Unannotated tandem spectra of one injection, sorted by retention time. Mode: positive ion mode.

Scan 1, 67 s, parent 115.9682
110.9735   100 | 110.9945   73 | 114.0939   63

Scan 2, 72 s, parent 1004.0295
524.0292   7 | 801.1438   14 | 828.2104   18 | 842.8047   18 |
852.8821   19 | 874.9582   17 | 907.6177   5 | 924.0236   8 |
940.5886   5 | 944.0016   100 | 944.7070   7 | 945.0016   41 |
945.5208   8 | 945.5820   15 | 946.0104   8 | 946.5614   5 |
948.3134   4 | 948.9325   8 | 954.7779   5 | 966.7082   10

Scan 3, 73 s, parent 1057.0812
135.0071   38 | 136.0752   68 | 138.0791   35 | 140.0741   36 |
510.8510   29 | 711.6949   17 | 716.8649   19 | 767.6906   23 |
770.9254   27 | 824.1774   24 | 875.4410   16 | 880.6129   19 |
890.1470   12 | 890.3132   15 | 907.6057   14 | 943.8875   10 |
943.9863   100 | 944.1077   19 | 945.0152   18 | 945.3678   15 |
945.4779   20 | 946.6042   13

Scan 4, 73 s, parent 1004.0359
336.8643   17 | 645.7674   12 | 784.8911   14 | 792.3242   21 |
800.1189   14 | 806.6681   11 | 808.0988   19 | 812.7106   7 |
820.6617   21 | 845.6671   13 | 852.0977   16 | 862.4231   13 |
942.1885   18 | 942.4390   9 | 943.9973   100 | 944.8600   7 |
945.0100   26 | 946.0532   13 | 947.5965   17 | 948.1357   11 |
948.7118   6 | 1000.5813   7

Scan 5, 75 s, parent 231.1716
97.9926   100 | 98.0479   45 | 100.9862   47 | 115.9680   52 |
116.9281   48 | 120.9563   44 | 134.9435   78 | 140.9163   44 |
146.9834   41 | 150.9131   47 | 156.9253   70 | 156.9502   52 |
167.9887   42 | 168.9703   55 | 170.9708   55 | 176.8999   78 |
176.9379   42 | 180.9489   63 | 191.9445   50 | 194.9115   49 |
200.9473   59 | 212.9247   98

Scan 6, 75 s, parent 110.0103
101.1022   100 | 102.9476   100

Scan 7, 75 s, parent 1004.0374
693.1602   10 | 732.6919   6 | 769.6880   9 | 772.1194   10 |
798.7234   7 | 798.9540   4 | 823.5776   6 | 829.8206   10 |
839.6299   8 | 869.6210   5 | 871.1476   6 | 876.5837   10 |
913.1422   6 | 920.9952   5 | 943.2089   6 | 943.9998   100 |
945.0071   15 | 945.1230   8 | 945.3433   7 | 945.9733   15 |
949.0428   5 | 949.2329   5

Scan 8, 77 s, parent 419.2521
185.1602   51 | 189.0203   54 | 213.1562   58 | 221.2305   63 |
255.8589   72 | 261.9141   63 | 272.9007   68 | 284.8768   58 |
297.9129   100 | 299.9021   55 | 307.8288   63 | 308.8667   57 |
320.9077   86 | 323.3808   49 | 327.9636   64 | 332.8672   51 |
338.9076   54 | 351.3838   53 | 355.8673   64 | 361.8921   62 |
366.8878   50 | 392.9047   54

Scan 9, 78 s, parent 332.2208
101.9534   39 | 117.9978   42 | 152.9543   48 | 178.9147   39 |
194.9128   41 | 214.9174   41 | 221.9237   42 | 224.8938   46 |
239.9272   46 | 248.9064   44 | 263.8793   47 | 269.9203   100 |
278.9038   43 | 287.9027   42 | 290.8940   44 | 291.8876   44 |
294.8998   46 | 299.9095   46 | 300.9193   48 | 301.8799   42 |
308.9192   42 | 324.8857   43

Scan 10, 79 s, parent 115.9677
97.9927   100 | 104.9116   51 | 115.9701   52

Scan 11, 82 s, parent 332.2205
185.1668   84 | 186.1826   53 | 207.8777   50 | 216.9268   92 |
233.1536   51 | 234.9043   60 | 238.9356   59 | 241.8670   55 |
243.8635   51 | 263.8825   100 | 270.9119   55 | 272.9204   54 |
276.8999   81 | 282.8898   54 | 290.8987   56 | 291.9149   60 |
295.2020   52 | 295.8931   61 | 297.8958   53 | 298.8721   52 |
303.8853   57 | 311.9066   69

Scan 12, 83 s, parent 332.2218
112.0917   39 | 152.9494   38 | 157.1373   41 | 170.9734   44 |
196.9156   38 | 202.8922   44 | 215.1395   40 | 216.9004   51 |
221.9296   40 | 236.8819   52 | 239.8748   39 | 245.9231   47 |
252.8720   40 | 253.9207   38 | 271.2855   42 | 276.8922   44 |
289.9087   38 | 290.9024   55 | 291.9149   53 | 295.9136   45 |
299.9028   100 | 300.9021   38

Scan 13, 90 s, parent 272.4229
101.9444   63 | 152.9517   60 | 166.9327   73 | 170.9578   58 |
175.9351   75 | 192.9091   64 | 196.9240   64 | 197.9335   58 |
201.0706   58 | 210.9536   100 | 212.9108   78 | 215.0665   60 |
217.0001   69 | 221.9267   75 | 228.0311   65 | 228.9306   63 |
231.9275   70 | 232.9318   96 | 239.9210   75 | 240.9116   61 |
254.2569   62 | 269.9240   94

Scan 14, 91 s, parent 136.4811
88.9518   47 | 89.9513   20 | 106.9661   21 | 108.0847   10 |
109.9590   27 | 110.9756   17 | 115.9680   36 | 116.9325   60 |
118.9163   18 | 118.9315   16 | 118.9662   15 | 121.0877   18 |
121.9499   11 | 124.9732   54 | 125.0395   20 | 125.9693   45 |
126.8285   13 | 128.9599   18 | 133.0418   7 | 133.9799   45 |
134.9422   100 | 134.9724   6

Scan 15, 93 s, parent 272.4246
100.9862   39 | 117.9951   77 | 128.9848   48 | 134.9470   42 |
136.0079   38 | 157.0126   40 | 170.9344   41 | 172.9490   39 |
184.9815   47 | 186.9220   72 | 190.9267   57 | 204.9327   40 |
205.9711   42 | 207.8978   40 | 210.9536   70 | 214.9128   100 |
231.9215   45 | 238.1671   39 | 242.9081   44 | 250.9367   43 |
251.9519   41 | 261.9399   40

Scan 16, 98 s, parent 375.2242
161.0903   46 | 187.1425   100 | 219.0535   57 | 240.9085   49 |
255.8652   53 | 270.9119   46 | 276.8955   45 | 280.8849   46 |
298.0435   57 | 300.8572   49 | 309.8749   46 | 315.3430   46 |
321.8866   51 | 328.8761   47 | 336.8690   46 | 337.8732   55 |
338.8788   46 | 342.8741   50 | 346.4173   56 | 355.8834   57 |
366.2058   46 | 372.8895   62

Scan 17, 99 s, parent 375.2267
120.9913   29 | 144.1142   25 | 182.9193   28 | 187.1459   100 |
198.9400   23 | 201.9493   35 | 212.9180   25 | 224.8984   58 |
234.9561   25 | 242.9422   26 | 256.8818   24 | 284.8749   24 |
297.8958   24 | 308.9192   27 | 312.3849   23 | 312.9146   25 |
313.8816   25 | 320.8590   23 | 327.8768   28 | 329.8947   24 |
330.9330   25 | 332.9853   25

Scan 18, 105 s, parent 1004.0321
194.9795   9 | 274.9330   10 | 401.8668   18 | 643.9985   9 |
784.6346   11 | 796.1606   9 | 813.7662   6 | 846.1417   9 |
860.6122   11 | 923.6002   8 | 927.4872   9 | 943.4840   5 |
943.9949   100 | 944.1970   11 | 945.0037   41 | 945.5240   10 |
946.0043   10 | 947.0023   9 | 947.7067   6 | 952.8234   5 |
966.6339   11 | 969.2220   6

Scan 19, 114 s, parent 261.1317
106.9640   45 | 115.9713   43 | 124.9706   49 | 133.9813   96 |
140.9210   49 | 141.0226   38 | 143.9828   38 | 165.0149   49 |
169.9237   40 | 182.9166   44 | 183.9625   42 | 192.9588   43 |
194.9106   93 | 200.9274   96 | 212.9267   40 | 218.9382   61 |
222.9434   37 | 230.9273   51 | 236.9475   100 | 238.9233   43 |
245.9106   48 | 248.9409   39

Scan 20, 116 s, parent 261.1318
106.9641   39 | 124.9743   63 | 133.9785   57 | 138.1072   35 |
142.9863   76 | 143.9947   47 | 147.9404   47 | 154.9607   34 |
155.9893   35 | 163.9684   33 | 165.9689   34 | 174.9465   39 |
182.9866   33 | 184.9761   51 | 194.9141   40 | 200.9227   55 |
202.9460   42 | 212.9180   34 | 216.9385   46 | 230.9312   34 |
234.9548   35 | 236.9458   100

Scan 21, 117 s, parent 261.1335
101.0002   30 | 115.9687   48 | 124.9749   28 | 130.9974   29 |
133.9827   32 | 143.9964   47 | 157.0325   28 | 165.9622   30 |
189.9901   32 | 200.9305   50 | 208.9321   30 | 210.9276   32 |
212.9171   49 | 218.9352   81 | 220.9257   41 | 226.9278   33 |
230.9336   44 | 231.9245   35 | 236.9529   51 | 239.9322   30 |
254.9574   54 | 261.1317   100

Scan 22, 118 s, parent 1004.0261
318.0915   2 | 702.2123   26 | 750.4408   27 | 785.7109   16 |
832.0867   29 | 863.5983   8 | 900.6520   11 | 943.9945   100 |
944.1199   9 | 945.0004   11 | 945.0236   14 | 945.8880   6 |
945.9982   12 | 946.5002   6 | 947.0207   11 | 949.6683   15 |
955.0977   7

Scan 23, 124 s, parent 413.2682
218.1185   47 | 243.8715   51 | 246.0230   38 | 252.8752   44 |
253.8763   38 | 272.1384   42 | 298.9099   47 | 299.8845   54 |
306.9007   48 | 327.8858   56 | 329.6670   46 | 332.8688   63 |
333.8902   46 | 334.8652   86 | 340.3874   41 | 350.8880   75 |
351.8892   41 | 357.8636   44 | 359.8845   45 | 368.8882   100 |
370.8831   83 | 373.8740   39

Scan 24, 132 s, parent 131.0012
116.9314   100 | 117.1885   34 | 117.9342   43 | 118.7080   19 |
120.9410   40

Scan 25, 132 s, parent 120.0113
97.9927   38 | 106.0644   31 | 116.9351   100

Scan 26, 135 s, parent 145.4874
88.9491   22 | 97.9575   28 | 98.9565   17 | 103.9577   21 |
104.0092   52 | 106.0044   43 | 106.9618   46 | 110.9023   29 |
111.9590   20 | 115.9692   73 | 116.9237   21 | 117.9697   22 |
119.0617   17 | 121.9649   21 | 124.0146   18 | 124.9743   100 |
125.9712   21 | 133.9797   61 | 134.9426   34 | 138.9528   27 |
142.9858   63 | 143.9828   27

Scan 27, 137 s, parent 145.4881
84.9601   15 | 88.9565   13 | 97.9581   27 | 97.9868   12 |
104.0094   18 | 106.0047   19 | 106.9660   43 | 107.9606   17 |
108.8765   6 | 115.9687   38 | 115.9894   13 | 116.9667   6 |
120.9366   15 | 124.0157   14 | 124.0689   7 | 124.9776   22 |
125.9782   16 | 133.9785   100 | 134.9400   26 | 134.9839   23 |
142.9856   36 | 143.9828   16

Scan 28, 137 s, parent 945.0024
726.4401   13 | 744.6458   41 | 752.8853   10 | 801.8988   53 |
884.4381   25 | 945.0034   100

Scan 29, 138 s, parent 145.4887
88.9537   18 | 97.9607   53 | 97.9887   12 | 106.0070   15 |
106.9620   44 | 108.9596   16 | 110.0112   16 | 110.9789   18 |
111.9611   10 | 115.9698   16 | 116.9313   17 | 120.9476   12 |
121.9653   14 | 122.0202   22 | 124.0186   23 | 124.9739   31 |
133.9804   47 | 134.9442   50 | 138.9505   14 | 142.9844   100 |
143.0772   17 | 143.9756   4

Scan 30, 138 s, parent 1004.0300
598.3962   12 | 666.8235   20 | 767.8009   24 | 789.3691   14 |
797.7507   17 | 808.4553   14 | 808.8458   8 | 815.5272   3 |
823.7775   27 | 827.1053   19 | 943.9982   100 | 944.1199   4 |
944.7315   5 | 944.9975   30 | 946.0287   18 | 948.6505   23

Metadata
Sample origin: Homo sapiens
Instrument: maXis
Preparation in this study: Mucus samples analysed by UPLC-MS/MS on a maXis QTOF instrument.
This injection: material: sinus mucus
Data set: CF sinusitis samples
